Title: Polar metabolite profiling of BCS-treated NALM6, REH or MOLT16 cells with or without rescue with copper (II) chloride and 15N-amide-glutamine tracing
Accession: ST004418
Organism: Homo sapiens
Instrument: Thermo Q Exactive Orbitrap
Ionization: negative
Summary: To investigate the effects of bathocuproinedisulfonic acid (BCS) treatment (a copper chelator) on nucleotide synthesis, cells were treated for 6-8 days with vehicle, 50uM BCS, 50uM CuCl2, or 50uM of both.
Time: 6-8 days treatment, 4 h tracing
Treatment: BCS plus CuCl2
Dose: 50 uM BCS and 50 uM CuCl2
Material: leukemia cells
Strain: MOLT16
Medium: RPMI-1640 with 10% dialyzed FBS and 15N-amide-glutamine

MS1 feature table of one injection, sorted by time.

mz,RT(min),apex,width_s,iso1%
150.069,1.61,1.0e6,6,-
189.080,1.61,9.1e5,6,-
122.038,1.61,8.3e5,6,-
119.027,1.61,8.3e5,6,-
123.058,1.61,8.2e5,6,-
135.069,1.61,8.1e5,6,-
144.058,1.61,7.9e5,6,-
146.074,1.61,7.7e5,6,-
133.043,1.61,7.4e5,6,-
160.053,1.61,7.2e5,6,-
186.080,1.61,7.2e5,6,-
187.064,1.61,7.1e5,6,-
177.080,1.61,6.7e5,6,-
200.095,1.61,6.6e5,6,-
121.043,1.61,6.6e5,6,-
173.084,1.61,6.5e5,6,-
124.053,1.61,6.4e5,6,-
179.059,1.61,6.1e5,6,-
201.079,1.61,6.0e5,6,-
172.064,1.61,5.7e5,6,-
135.058,1.61,5.7e5,6,-
161.048,1.61,5.6e5,6,-
198.080,1.61,5.6e5,6,-
178.064,1.61,5.6e5,6,-
137.037,1.61,5.5e5,6,-
174.069,1.61,5.4e5,6,-
138.069,1.61,5.2e5,6,-
173.048,1.61,5.1e5,6,-
228.090,1.61,5.0e5,3,-
166.064,1.61,4.9e5,6,-
185.084,1.61,4.8e5,6,-
146.038,1.61,4.7e5,6,-
164.048,1.61,4.7e5,6,-
151.053,1.61,4.1e5,6,-
139.053,1.61,4.0e5,6,-
183.069,1.61,3.9e5,6,-
125.037,1.61,3.8e5,6,-
230.106,1.61,3.5e5,5,-
225.090,1.61,3.5e5,4,-
152.048,1.61,3.4e5,6,-
